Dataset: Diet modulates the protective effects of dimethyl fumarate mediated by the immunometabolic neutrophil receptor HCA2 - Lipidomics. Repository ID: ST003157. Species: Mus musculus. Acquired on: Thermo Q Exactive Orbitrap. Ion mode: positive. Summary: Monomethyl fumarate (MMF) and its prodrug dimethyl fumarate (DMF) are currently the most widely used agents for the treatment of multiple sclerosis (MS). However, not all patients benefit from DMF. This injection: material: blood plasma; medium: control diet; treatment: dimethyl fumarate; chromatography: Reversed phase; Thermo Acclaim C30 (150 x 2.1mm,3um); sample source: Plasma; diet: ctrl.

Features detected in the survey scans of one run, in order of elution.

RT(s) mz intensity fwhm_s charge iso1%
1095 1068.3489 1.2e6 9 1 104
1095 575.5028 5.1e5 28 1 41
1095 601.5184 4.6e5 27 1 44
1095 865.7669 2.8e5 24 - -
1097 914.7796 3.0e6 12 1 61
1097 893.7191 2.9e6 14 - -
1097 914.7229 1.9e6 12 1 56
1097 920.7385 1.9e6 12 - -
1097 961.6672 1.7e6 12 1 75
1097 864.7071 1.3e6 16 1 70
1097 919.6786 1.2e6 12 1 72
1097 869.6636 9.9e5 16 1 53
1097 1014.7886 8.3e5 12 1 60
1097 857.7174 6.0e5 22 - -
1097 1202.3333 5.8e5 10 1 119
1097 982.7603 5.6e5 8 1 52
1097 956.8031 4.2e5 8 1 47
1097 1036.7685 4.1e5 12 1 66
1097 930.7867 3.9e5 8 1 54
1097 1032.7731 3.4e5 10 1 60
1097 981.7656 3.2e5 8 - -
1097 969.7735 3.1e5 10 1 39
1097 955.8051 2.8e5 8 - -
1097 1058.7508 2.4e5 12 1 78
1097 935.6535 2.4e5 12 - -
1097 936.6609 2.3e5 25 - -
1097 962.7782 2.2e5 14 - -
1099 990.7534 8.9e6 12 1 71
1099 995.7089 6.4e6 12 1 70
1099 1040.7686 5.8e6 11 1 77
1099 1045.7243 4.1e6 11 1 72
1099 888.7641 2.6e6 17 1 64
1099 922.7199 1.3e6 14 1 67
1099 1011.6828 1.1e6 12 1 77
1099 1061.6989 8.5e5 9 1 76
1099 814.6920 5.0e5 8 - -
1099 820.6514 2.2e5 8 - -
1099 1598.3500 2.1e5 8 - -
1102 674.6412 9.5e6 10 1 46
1102 939.7031 1.6e6 13 - -
1102 934.7483 1.6e6 15 1 67
1102 690.6147 2.1e5 11 - -
1103 652.6594 8.6e6 10 1 46
1103 895.7352 3.5e6 39 - -
1103 634.6486 1.6e6 10 1 47
1103 855.7425 1.5e6 19 1 55
1103 1469.2614 1.3e6 6 1 93
1103 890.7779 1.2e6 24 1 50
1103 881.7581 9.8e5 30 1 67
1103 867.7030 6.4e5 13 1 58
1103 846.7298 5.9e5 9 1 72
1103 862.7482 5.9e5 13 1 63
1103 622.6487 5.5e5 10 1 56
1103 864.7638 5.4e5 24 - -
1103 788.6757 4.8e5 11 1 51
1103 762.6603 3.8e5 11 1 50
1103 806.7377 3.8e5 9 - -
1103 906.7181 3.8e5 18 1 59
1103 793.6307 3.3e5 11 1 76
1103 767.6138 2.6e5 11 - -
1103 566.8881 2.3e5 108 - -
1106 833.5828 3.8e6 11 1 61
1106 1612.2301 2.7e6 9 1 123
1106 840.6835 2.2e6 9 1 65
1106 854.6755 2.0e6 11 1 77
1106 869.7200 1.6e6 36 - -
1106 853.6801 1.3e6 9 - -
1106 713.5492 1.0e6 9 1 52
1106 777.6173 9.3e5 9 1 46
1106 829.7263 6.2e5 18 1 49
1106 645.4869 5.7e5 13 1 42
1106 603.4397 5.6e5 9 1 43
1106 671.5027 4.6e5 9 1 49
1106 763.6023 3.9e5 9 1 59
1106 659.5029 3.5e5 9 1 49
1106 577.4243 3.4e5 9 - -
1106 699.5337 3.1e5 9 1 47
1106 739.5652 2.7e5 11 1 59
1106 911.6694 2.7e5 11 1 44
1106 727.5652 2.7e5 9 - -
1106 1740.3107 2.4e5 9 - -
1106 599.5541 2.3e5 9 1 50
1106 535.3773 2.3e5 9 - -
1106 591.4398 2.3e5 9 1 56
1106 704.6906 2.3e5 13 - -
1106 1104.8557 1.9e5 15 1 68
1108 941.8032 6.2e5 16 1 83
1108 696.6858 2.8e5 13 1 54
1108 718.6675 2.7e5 13 1 52
1108 1170.8517 2.0e5 18 1 68
1108 911.7096 1.9e5 28 - -
1110 967.8155 9.7e5 17 1 66
1110 1481.2621 2.5e5 7 1 88
1112 686.6412 2.6e6 10 1 50
1112 646.6485 1.6e6 10 1 47
1112 990.7893 7.8e5 13 1 75
1112 664.6590 7.0e5 10 1 47
1112 1012.7665 4.5e5 17 1 85
1112 947.7653 4.4e5 17 1 64
1112 913.6885 3.5e5 14 - -
